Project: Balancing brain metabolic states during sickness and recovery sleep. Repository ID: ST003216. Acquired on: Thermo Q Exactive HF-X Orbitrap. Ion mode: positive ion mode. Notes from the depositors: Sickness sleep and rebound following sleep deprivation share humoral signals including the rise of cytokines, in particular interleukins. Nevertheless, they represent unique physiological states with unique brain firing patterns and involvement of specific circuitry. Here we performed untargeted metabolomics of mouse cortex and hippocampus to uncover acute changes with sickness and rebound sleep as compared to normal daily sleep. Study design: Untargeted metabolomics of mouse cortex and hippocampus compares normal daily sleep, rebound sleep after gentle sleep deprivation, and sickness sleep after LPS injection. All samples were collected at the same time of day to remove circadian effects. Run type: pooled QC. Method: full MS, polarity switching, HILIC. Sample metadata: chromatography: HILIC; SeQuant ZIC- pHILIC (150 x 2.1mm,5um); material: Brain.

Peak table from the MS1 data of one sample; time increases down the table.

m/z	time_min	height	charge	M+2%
383.217	6.08	3.2e5	-	-
157.061	6.10	2.5e6	1	-
339.163	6.10	4.3e5	-	-
98.071	6.12	9.8e5	-	-
327.008	6.12	5.8e5	-	-
223.034	6.12	5.2e5	-	-
319.115	6.12	2.8e5	-	-
201.052	6.14	3.4e6	1	-
83.060	6.14	9.2e5	-	-
125.071	6.15	3.8e6	-	-
212.089	6.15	1.2e6	-	-
193.133	6.15	5.5e5	-	-
144.138	6.15	5.0e5	-	-
304.115	6.15	3.0e5	-	-
122.081	6.17	2.1e6	-	-
186.112	6.17	3.2e5	-	-
86.060	6.19	1.3e6	-	-
137.058	6.19	6.7e5	-	-
209.092	6.19	2.6e5	-	-
98.071	6.21	1.2e6	-	-
137.050	6.21	6.1e5	-	-
112.087	6.21	4.8e5	-	-
84.056	6.23	6.9e5	-	-
113.071	6.23	5.8e5	-	-
122.071	6.23	5.5e5	-	-
126.066	6.23	4.5e5	-	-
110.071	6.23	3.8e5	-	-
268.104	6.25	6.9e5	-	-
214.091	6.27	5.9e6	-	-
139.132	6.27	5.0e5	-	-
313.175	6.27	3.9e5	-	-
213.123	6.27	3.3e5	-	-
119.035	6.27	3.3e5	-	-
372.151	6.29	2.6e6	1	-
537.168	6.29	2.5e6	1	-
138.043	6.29	2.2e6	1	-
407.199	6.29	1.9e6	-	-
291.069	6.29	1.7e6	1	-
400.182	6.29	1.5e6	1	-
144.982	6.29	1.4e6	-	-
212.120	6.29	8.9e5	-	-
307.043	6.29	6.3e5	-	-
559.150	6.29	4.7e5	-	-
270.085	6.29	4.5e5	-	-
67.271	6.29	3.9e5	-	-
480.175	6.29	3.7e5	-	-
110.035	6.29	3.6e5	-	-
269.079	6.29	3.0e5	-	-
373.061	6.29	2.6e5	-	-
175.071	6.31	1.3e6	-	-
350.206	6.31	3.6e5	-	-
67.271	6.31	3.1e5	-	-
132.105	6.31	2.7e5	-	-
113.071	6.32	5.8e6	-	-
268.104	6.32	5.7e6	-	-
202.180	6.32	5.5e6	-	-
151.098	6.32	5.1e6	-	-
152.082	6.32	4.7e6	-	-
114.066	6.32	3.8e6	-	-
206.103	6.32	3.8e6	-	-
166.097	6.32	3.3e6	-	-
123.055	6.32	3.3e6	-	-
156.077	6.32	3.2e6	-	-
176.093	6.32	3.2e6	-	-
194.103	6.32	3.0e6	-	-
202.108	6.32	3.0e6	-	-
173.082	6.32	3.0e6	-	-
99.055	6.32	2.6e6	-	-
95.060	6.32	2.5e6	-	-
195.088	6.32	2.5e6	-	-
111.055	6.32	2.2e6	-	-
150.066	6.32	2.2e6	-	-
101.071	6.32	2.1e6	-	-
97.076	6.32	2.0e6	-	-
209.103	6.32	1.9e6	-	-
83.060	6.32	1.8e6	-	-
125.082	6.32	1.8e6	-	-
192.088	6.32	1.7e6	-	-
141.066	6.32	1.5e6	-	-
136.062	6.32	1.5e6	-	-
241.119	6.32	1.1e6	-	-
224.114	6.32	1.1e6	-	-
102.066	6.32	9.4e5	-	-
100.039	6.32	8.9e5	-	-
246.134	6.32	8.9e5	-	-
228.123	6.32	7.7e5	-	-
244.131	6.32	7.6e5	-	-
114.055	6.32	7.6e5	-	-
168.069	6.32	7.4e5	-	-
178.072	6.32	6.9e5	-	-
195.123	6.32	6.8e5	-	-
244.119	6.32	6.3e5	-	-
167.081	6.32	4.7e5	-	-
212.113	6.32	4.6e5	-	-
251.126	6.32	4.1e5	-	-
226.108	6.32	4.1e5	-	-
159.076	6.32	4.0e5	-	-
165.089	6.32	3.9e5	-	-
300.120	6.32	3.4e5	-	-
146.081	6.32	3.4e5	-	-
177.088	6.32	3.4e5	-	-
85.051	6.32	3.2e5	-	-
147.076	6.32	3.1e5	-	-
199.097	6.32	3.0e5	-	-
89.071	6.32	2.9e5	-	-
257.149	6.32	2.7e5	-	-
91.107	6.36	3.6e5	-	-
199.063	6.36	2.6e5	-	-
125.071	6.38	3.5e6	-	-
133.072	6.40	4.1e5	-	-
424.152	6.42	3.4e5	-	-
418.138	6.42	2.9e5	-	-
125.071	6.44	3.0e6	-	-
156.087	6.44	4.7e5	-	-
284.294	6.46	2.3e6	-	-
714.468	6.46	5.2e5	-	-
249.152	6.46	5.0e5	-	-
156.068	6.46	4.8e5	-	-
352.123	6.46	3.2e5	-	-
119.016	6.46	2.8e5	-	-
316.102	6.46	2.6e5	-	-
172.116	6.47	7.4e5	-	-
156.057	6.47	4.1e5	-	-
119.085	6.47	3.4e5	-	-
392.148	6.49	1.7e6	1	-
173.092	6.49	5.0e5	-	-
350.103	6.49	3.3e5	-	-
248.149	6.51	4.8e6	-	-
155.075	6.51	1.6e6	-	-
102.055	6.51	6.2e5	-	-
155.069	6.53	4.6e6	-	-
109.063	6.53	4.4e6	-	-
107.065	6.53	9.3e5	-	-
356.117	6.53	3.7e5	-	-
616.176	6.53	2.7e5	-	-
190.107	6.55	4.2e6	-	-
104.053	6.55	2.0e6	-	-
150.043	6.55	4.3e5	-	-
367.159	6.55	4.2e5	-	-
239.106	6.55	2.8e5	-	-
176.128	6.55	2.7e5	-	-
361.146	6.55	2.6e5	-	-
125.071	6.57	3.2e6	-	-
152.054	6.57	2.1e6	1	-
157.071	6.57	7.7e5	-	-
222.125	6.57	6.2e5	-	-
156.089	6.57	4.3e5	-	-
169.122	6.57	3.5e5	-	-
151.058	6.57	3.3e5	-	-
156.087	6.57	3.2e5	-	-
212.069	6.59	6.9e5	-	-
150.063	6.59	4.1e5	-	-
91.040	6.59	3.3e5	-	-
127.123	6.59	3.3e5	-	-
124.087	6.63	5.7e6	-	-
143.107	6.63	1.1e6	-	-
155.010	6.63	4.4e5	-	-
161.096	6.63	3.3e5	-	-
150.062	6.63	2.6e5	-	-
158.045	6.64	4.6e5	-	-
224.113	6.66	5.0e6	1	-
122.081	6.66	2.2e6	-	-
234.077	6.66	2.2e6	-	-
191.111	6.66	3.4e5	-	-
315.158	6.70	8.1e5	-	-
261.144	6.70	6.1e5	-	-
491.253	6.72	1.9e6	1	-
246.130	6.74	3.6e6	2	-
140.143	6.74	2.2e6	1	-
122.081	6.76	2.3e6	1	-
245.161	6.78	9.2e5	-	-
206.139	6.79	5.1e5	-	-
171.102	6.79	2.8e5	-	-
416.185	6.81	3.9e5	-	-
295.129	6.81	3.3e5	-	-
203.103	6.81	3.2e5	-	-
487.178	6.83	8.7e5	1	-
126.055	6.83	5.2e5	-	-
218.113	6.83	3.3e5	-	-
170.060	6.83	2.9e5	-	-
146.060	6.85	1.3e6	1	-
212.089	6.85	1.2e6	-	-
455.180	6.85	9.5e5	1	-
144.081	6.85	7.5e5	1	-
159.092	6.85	7.0e5	-	-
227.079	6.85	6.6e5	-	-
132.081	6.85	5.2e5	-	-
212.117	6.85	4.4e5	-	-
130.065	6.85	2.9e5	-	-
409.187	6.85	2.9e5	-	-
348.066	6.85	2.9e5	-	-
212.120	6.87	1.2e6	-	-
118.065	6.87	9.4e5	1	-
225.131	6.87	2.9e5	-	-
186.076	6.89	1.5e6	1	-
113.048	6.89	2.7e5	-	-
168.066	6.89	2.6e5	-	-
144.066	6.91	5.9e5	-	-
126.055	6.91	5.4e5	-	-
204.087	6.93	3.8e6	1	-
